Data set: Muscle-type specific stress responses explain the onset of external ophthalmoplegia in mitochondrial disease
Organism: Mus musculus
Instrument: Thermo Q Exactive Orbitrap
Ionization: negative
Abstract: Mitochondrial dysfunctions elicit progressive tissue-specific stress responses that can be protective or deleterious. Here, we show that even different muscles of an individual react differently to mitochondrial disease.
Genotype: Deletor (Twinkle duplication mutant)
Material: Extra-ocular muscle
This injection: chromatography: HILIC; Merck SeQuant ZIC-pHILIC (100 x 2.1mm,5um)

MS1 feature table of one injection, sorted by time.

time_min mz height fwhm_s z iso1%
9.26 226.012 3.0e5 18 - -
9.26 111.020 1.1e5 9 - -
9.28 208.986 3.1e5 50 - -
9.28 134.895 2.9e5 30 - -
9.28 238.050 1.9e5 11 - -
9.30 226.996 1.2e6 30 - -
9.30 282.085 8.7e5 14 - -
9.30 287.052 6.4e5 12 - -
9.30 228.993 4.8e5 23 - -
9.30 318.061 4.3e5 11 - -
9.30 163.025 3.7e5 11 - -
9.30 217.108 3.7e5 12 - -
9.30 189.004 2.3e5 15 - -
9.32 61.012 3.5e5 8 - -
9.34 181.029 1.2e6 16 1 11
9.34 173.009 1.1e6 30 - -
9.36 60.980 4.4e6 9 - -
9.36 246.057 3.8e5 23 - -
9.36 161.057 1.9e5 11 - -
9.36 142.999 1.5e5 7 - -
9.38 98.967 4.9e6 21 - -
9.38 86.038 1.9e5 7 - -
9.38 170.833 1.9e5 16 - -
9.40 180.067 2.7e6 14 1 12
9.40 173.082 1.2e6 12 - -
9.42 129.092 1.3e5 15 - -
9.44 75.009 4.5e5 34 - -
9.44 211.001 3.6e5 13 - -
9.44 91.029 1.4e5 13 - -
9.44 91.649 9.8e4 9 - -
9.46 335.050 1.5e6 10 1 14
9.46 303.058 5.3e5 8 - -
9.46 82.954 2.6e5 27 - -
9.46 149.046 2.1e5 20 - -
9.46 74.025 1.1e5 8 - -
9.48 197.022 1.2e6 12 - -
9.48 174.041 4.1e5 20 - -
9.48 377.059 2.1e5 12 - -
9.50 359.048 3.3e5 10 - -
9.52 168.018 4.3e5 13 - -
9.52 319.241 3.7e5 16 - -
9.52 70.946 3.0e5 17 - -
9.52 164.039 2.8e5 13 - -
9.52 154.869 2.5e5 13 - -
9.52 202.998 2.4e5 14 - -
9.52 248.054 1.9e5 26 - -
9.54 250.982 2.7e5 14 - -
9.54 291.210 1.4e5 7 - -
9.56 72.943 3.0e5 16 - -
9.58 61.006 4.5e6 10 - -
9.58 245.043 3.3e6 9 1 9
9.58 230.072 2.2e5 6 - -
9.58 413.072 2.1e5 8 - -
9.58 232.069 1.4e5 6 - -
9.58 125.001 1.3e5 9 - -
9.60 196.075 2.4e6 9 1 8
9.60 146.082 1.3e6 12 - -
9.60 203.092 5.0e5 10 - -
9.60 89.024 2.0e5 10 - -
9.61 215.033 2.1e6 12 - -
9.61 217.030 8.3e5 8 - -
9.61 117.020 3.9e5 36 - -
9.61 194.095 2.1e5 13 - -
9.61 305.045 1.7e5 13 - -
9.63 165.041 1.3e6 10 - -
9.63 179.056 5.2e5 16 - -
9.63 201.077 4.2e5 9 - -
9.63 132.868 2.8e5 33 - -
9.63 272.054 2.4e5 12 - -
9.63 192.023 2.1e5 47 - -
9.63 131.035 1.7e5 12 - -
9.65 222.098 1.4e6 13 1 12
9.65 152.872 2.5e5 12 - -
9.65 171.139 1.3e5 7 - -
9.67 139.985 1.3e6 13 - -
9.67 101.025 1.1e6 15 - -
9.67 145.014 5.3e5 23 - -
9.67 158.119 5.0e5 10 - -
9.67 220.119 4.9e5 12 - -
9.67 73.030 2.6e5 21 - -
9.67 99.046 2.1e5 13 - -
9.69 197.808 1.5e5 7 - -
9.69 130.051 1.2e5 15 - -
9.71 59.014 1.3e6 28 - -
9.71 173.093 7.6e5 10 - -
9.71 260.114 3.6e5 9 - -
9.73 103.040 2.7e5 68 - -
9.77 213.078 2.4e5 7 - -
9.79 297.244 2.5e5 23 - -
9.81 60.998 1.7e6 5 - -
9.81 383.115 3.7e5 12 - -
9.81 285.271 1.4e5 10 - -
9.83 199.170 2.0e5 8 - -
9.87 84.009 6.6e5 41 - -
9.87 199.001 3.7e5 12 - -
9.87 71.014 2.9e5 49 - -
9.87 116.036 2.4e5 17 - -
9.87 129.092 1.6e5 8 - -
9.91 572.081 2.4e6 9 1 16
9.91 285.536 7.1e5 13 - -
9.91 134.047 2.9e5 9 - -
9.93 60.998 1.2e6 14 - -
9.93 269.248 3.8e5 24 - -
9.93 90.972 3.6e5 26 - -
9.93 664.118 3.2e5 6 - -
9.93 119.035 1.6e5 11 - -
9.94 171.103 1.5e5 7 - -
9.96 290.088 2.1e5 9 - -
9.98 87.045 4.0e5 21 - -
9.98 125.001 1.8e5 11 - -
10.00 308.099 8.2e5 12 - -
10.00 542.069 2.8e5 13 - -
10.02 195.051 2.6e6 16 - -
10.02 211.001 4.2e5 9 - -
10.04 131.035 2.8e5 19 - -
10.04 215.092 1.9e5 12 - -
10.06 157.037 1.3e6 13 - -
10.06 299.054 5.6e5 11 - -
10.08 60.998 1.9e6 5 - -
10.08 181.072 1.1e6 15 - -
10.08 203.092 3.0e5 14 - -
10.08 241.217 1.7e5 9 - -
10.08 129.092 1.6e5 12 - -
10.10 159.066 1.2e6 11 - -
10.10 103.015 1.2e5 9 - -
10.12 479.237 4.8e5 8 - -
10.12 240.112 2.9e5 13 - -
10.12 199.171 1.6e5 9 - -
10.14 171.066 1.7e5 16 - -
10.16 165.040 2.0e6 12 - -
10.16 147.030 8.9e5 34 - -
10.16 86.025 1.9e5 8 - -
10.18 94.981 8.9e5 54 - -
10.18 209.030 4.7e5 29 - -
10.20 118.051 3.9e6 11 - -
10.20 187.061 5.3e5 11 - -
10.20 156.013 3.5e5 65 - -
10.22 192.023 2.1e5 14 - -
10.24 126.003 2.1e6 5 - -
10.24 60.022 2.1e5 13 - -
10.28 165.019 2.5e6 13 1 11
10.28 119.055 2.7e5 12 - -
10.28 62.013 2.2e5 8 - -
10.30 121.030 8.2e5 17 - -
10.30 189.077 1.8e5 6 - -
10.35 124.003 2.2e6 8 - -
10.35 123.998 6.1e5 14 - -
10.37 124.001 8.9e5 15 - -
10.37 59.997 3.1e5 113 - -
10.37 213.078 2.4e5 38 - -
10.39 124.003 2.5e6 14 - -
10.39 71.014 4.3e5 10 - -
10.39 59.985 3.3e5 36 - -
10.41 249.035 4.9e5 16 - -
10.41 80.965 4.7e5 33 - -
10.41 91.649 2.0e5 9 - -
10.43 79.957 3.0e6 9 - -
10.43 124.043 2.0e6 8 - -
10.43 123.970 1.9e6 9 - -
10.43 93.973 1.2e6 14 - -
10.43 169.001 3.6e5 14 - -
10.45 61.005 4.5e6 5 - -
10.45 125.007 4.1e6 19 - -
10.45 668.058 2.1e6 13 1 23
10.45 293.012 1.2e6 14 - -
10.45 721.102 7.7e5 10 - -
10.45 55.452 4.9e5 13 - -
10.45 123.000 3.3e5 15 - -
10.47 543.041 3.9e6 14 1 15
10.47 374.037 3.1e6 14 1 8
10.47 749.085 2.2e6 13 1 28
10.47 596.086 1.2e6 9 - -
10.47 793.074 8.4e5 10 - -
10.47 631.141 5.3e5 9 - -
10.47 134.047 4.4e5 6 - -
10.47 256.095 4.0e5 12 - -
10.47 69.343 2.1e5 7 - -
10.49 79.957 3.3e6 9 - -
10.49 83.495 2.0e6 14 - -
10.49 418.027 1.7e6 14 - -
10.49 125.963 1.4e6 15 - -
10.49 250.020 8.5e5 13 - -
10.51 124.012 3.0e6 17 - -
10.51 318.096 2.7e6 13 1 12
10.51 381.111 2.4e6 12 - -
10.51 124.044 2.1e6 8 - -
10.51 125.004 1.7e6 16 - -
10.51 506.125 7.7e5 12 - -
10.51 169.993 4.0e5 16 - -
10.53 171.006 1.3e6 15 - -
10.53 124.015 6.2e5 10 - -
10.53 124.022 5.6e5 9 - -
10.55 124.011 1.8e6 20 - -
10.55 300.040 1.5e6 16 - -
10.55 115.077 3.3e5 43 - -
10.57 174.017 1.4e6 16 1 21
10.59 662.104 1.4e6 12 - -
10.59 787.121 2.8e5 9 - -
10.60 505.106 2.4e6 7 - -
10.60 630.123 1.1e6 8 - -
10.60 304.071 9.1e5 21 - -
10.60 125.014 3.8e5 20 - -
10.60 189.077 2.7e5 8 - -
10.60 87.045 2.6e5 28 - -
10.60 91.649 1.7e5 13 - -
10.62 60.021 2.7e5 15 - -
10.62 165.041 2.5e5 7 - -
10.62 62.013 2.3e5 17 - -
10.64 431.092 2.8e6 10 1 16
10.64 636.178 8.0e5 7 - -
10.64 380.092 6.2e5 8 - -
10.68 511.161 2.5e6 7 1 16
10.68 173.046 4.4e5 9 - -
10.68 642.231 3.3e5 7 - -
10.70 386.147 4.2e6 10 1 14
10.70 255.077 2.5e6 10 - -
10.70 131.001 2.3e6 8 - -
10.70 152.535 1.4e6 9 - -
10.70 263.009 1.3e6 10 - -
10.70 145.051 1.1e6 7 - -
10.70 648.287 8.5e5 10 - -
10.70 101.025 5.9e5 37 - -
10.72 310.126 2.2e6 13 - -
10.72 131.059 8.1e5 12 - -
10.72 179.056 6.9e5 17 - -
10.72 779.359 6.8e5 7 - -
10.72 228.081 4.4e5 16 - -
10.72 171.066 2.9e5 9 - -
10.72 387.164 2.6e5 10 - -
10.72 359.151 2.0e5 6 - -
10.74 392.201 5.1e6 8 1 13
10.74 161.046 2.6e6 9 - -
10.74 195.051 1.4e6 14 - -
10.74 112.052 1.4e6 357 - -
10.74 523.271 1.0e6 9 - -
10.74 188.056 9.2e5 13 - -
10.74 517.216 8.6e5 12 1 28
10.74 568.216 5.5e5 10 - -
10.74 272.089 3.6e5 10 - -
10.74 262.128 3.0e5 6 - -
10.76 654.342 1.1e6 7 - -
10.76 125.018 5.9e5 14 - -
10.76 113.025 4.3e5 25 - -
10.76 173.009 3.2e5 10 - -
10.76 135.030 2.9e5 22 - -
10.78 121.041 6.3e5 35 - -
10.80 61.006 4.7e6 9 - -
10.80 276.131 2.6e6 9 - -
10.80 407.201 1.9e6 9 1 19
10.80 669.341 6.0e5 8 - -
10.80 538.270 5.9e5 6 - -
10.82 127.051 2.0e6 12 - -
10.82 71.014 5.0e5 23 - -
10.82 175.061 4.5e5 19 - -
10.82 270.076 4.1e5 8 - -
10.82 125.036 2.5e5 10 - -
10.84 324.094 7.7e5 12 - -
10.84 325.125 6.2e5 13 - -
10.84 145.056 5.7e5 6 - -
10.84 146.059 5.0e5 13 - -
10.84 108.013 4.8e5 9 - -
10.84 145.108 3.8e5 10 - -
10.84 145.068 3.7e5 6 - -
10.84 119.035 3.5e5 20 - -
10.84 165.041 2.7e5 12 - -
10.86 60.981 1.3e6 9 - -
10.86 408.185 3.9e5 8 - -
10.88 131.046 1.8e6 10 - -
10.88 103.041 3.1e5 6 - -
10.88 145.015 3.0e5 12 - -
10.89 110.986 1.5e6 12 - -
10.89 114.056 2.2e5 12 - -
10.93 128.035 3.1e6 9 - -
10.93 60.998 2.2e6 6 - -
10.93 147.043 3.1e5 10 - -
10.95 102.056 6.3e5 26 - -
10.99 60.955 2.1e5 10 - -
11.01 175.038 2.6e5 10 - -
11.03 130.051 1.8e6 12 - -
11.03 60.998 1.7e6 9 - -
11.03 58.029 2.6e5 8 - -
11.05 114.020 3.6e5 17 - -
11.05 115.040 3.6e5 171 - -
11.05 156.030 2.9e5 10 - -
11.05 297.244 2.0e5 19 - -
11.07 182.059 4.0e5 8 - -
11.07 75.009 3.8e5 32 - -
11.09 244.059 9.1e5 12 - -
11.09 174.033 4.6e5 12 - -
11.09 173.979 3.2e5 9 - -
11.11 60.998 1.7e6 6 - -
11.11 341.109 3.0e5 7 - -
11.11 87.045 2.9e5 13 - -
11.13 87.009 7.6e5 37 - -
11.13 160.062 6.0e5 12 - -
11.13 154.062 2.0e5 7 - -
11.15 103.041 2.4e5 13 - -
11.17 131.035 3.2e6 10 - -
11.17 60.955 2.5e5 30 - -
11.17 86.025 2.0e5 20 - -
11.18 209.030 1.1e6 34 - -
11.18 300.049 3.5e5 21 - -
11.18 129.092 2.2e5 21 - -
11.20 191.020 2.7e6 49 1 9
11.20 78.959 1.4e6 5 - -
11.20 62.013 2.3e5 15 - -
11.24 558.065 3.1e6 14 - -
11.24 161.046 1.1e6 13 - -
11.24 143.108 6.0e5 79 - -
11.24 307.081 4.1e5 9 - -
11.26 60.998 1.5e6 10 - -
11.26 273.038 6.4e5 13 - -
11.26 158.952 5.2e5 14 - -
11.26 115.004 2.6e5 22 - -
11.26 98.967 2.5e5 15 - -
11.26 237.124 1.9e5 14 - -
11.26 91.648 1.6e5 10 - -
11.28 104.036 1.3e6 13 - -
11.28 222.923 7.6e5 13 - -
11.28 304.044 4.7e5 12 - -
11.30 244.938 1.8e6 8 - -
11.30 559.068 5.5e5 9 - -
11.30 82.979 5.2e5 10 - -
11.30 278.528 4.6e5 13 - -
11.30 569.083 2.0e5 5 - -
11.30 74.994 2.0e5 8 - -
11.32 343.020 2.3e6 9 - -
11.32 90.972 5.1e5 68 - -
11.32 164.961 1.9e5 8 - -
11.34 78.959 2.5e6 11 - -
11.34 487.100 9.3e5 11 - -
11.34 334.970 6.8e5 11 - -
11.34 80.956 3.3e5 6 - -
11.36 117.020 3.7e6 5 - -
11.38 606.074 1.7e6 12 - -
11.38 401.026 3.9e5 9 - -
11.38 310.994 3.7e5 8 - -
11.38 273.002 3.5e5 19 - -
11.38 495.042 2.4e5 5 - -
11.40 229.012 4.3e6 13 1 5
11.40 74.025 1.8e6 13 - -
11.40 302.534 7.9e5 8 - -
11.40 405.011 5.8e5 7 - -
11.40 192.988 2.8e5 7 - -
11.40 211.001 2.1e5 8 - -
11.42 323.029 2.8e6 9 - -
11.42 210.029 1.2e6 9 - -
11.42 60.010 6.2e5 4 - -
11.42 291.012 5.2e5 16 - -
11.42 166.054 5.1e5 38 - -
11.44 96.970 1.9e6 5 - -
11.44 607.078 3.5e5 13 - -
11.46 131.083 8.4e5 12 - -
11.48 174.088 1.7e6 11 - -
11.48 341.005 4.3e5 11 - -
11.48 179.056 4.0e5 15 - -
11.50 129.019 1.7e6 13 - -
11.50 250.973 9.4e5 11 - -
11.50 361.018 5.9e5 14 - -
11.50 221.067 2.4e5 13 - -
11.52 168.991 4.4e6 11 - -
11.52 73.030 3.1e6 11 - -
11.52 99.009 6.9e5 9 - -
11.52 258.038 4.8e5 11 - -
11.52 207.015 2.1e5 16 - -
11.53 96.970 3.3e6 9 - -
11.53 338.989 7.2e5 12 - -
11.53 166.029 3.3e5 11 - -
11.55 317.028 4.6e5 6 - -
11.57 60.996 4.0e6 5 - -
11.57 239.115 4.8e5 7 - -
11.59 341.109 4.8e5 22 - -
11.63 399.010 3.1e5 6 - -
11.65 429.022 4.5e5 11 - -
11.67 267.073 8.9e5 12 - -
11.67 135.030 4.3e5 7 - -
11.67 230.015 1.9e5 12 - -
11.69 717.071 6.2e5 8 - -
11.69 101.025 5.1e5 29 - -
11.71 695.090 2.2e6 8 1 28
11.71 145.014 1.7e6 9 - -
11.71 239.034 3.8e5 12 - -
11.71 577.060 3.4e5 5 - -
11.73 103.004 3.6e6 5 - -
11.75 56.996 1.6e6 11 - -
11.75 213.078 2.6e5 21 - -
11.77 391.004 6.8e5 19 - -
11.81 59.014 2.5e6 42 - -
11.81 87.045 2.4e5 27 - -
11.83 61.007 1.4e6 5 - -
11.83 322.045 5.1e5 9 - -
11.83 59.997 2.7e5 94 - -
11.85 133.014 2.5e6 5 - -
11.87 140.012 3.6e6 13 - -
11.87 56.996 2.7e6 7 - -
11.87 98.967 2.2e5 9 - -
11.89 60.991 4.8e6 5 - -
11.89 60.998 1.9e6 6 - -
11.89 60.988 1.9e6 5 - -
11.89 154.062 5.9e5 27 - -
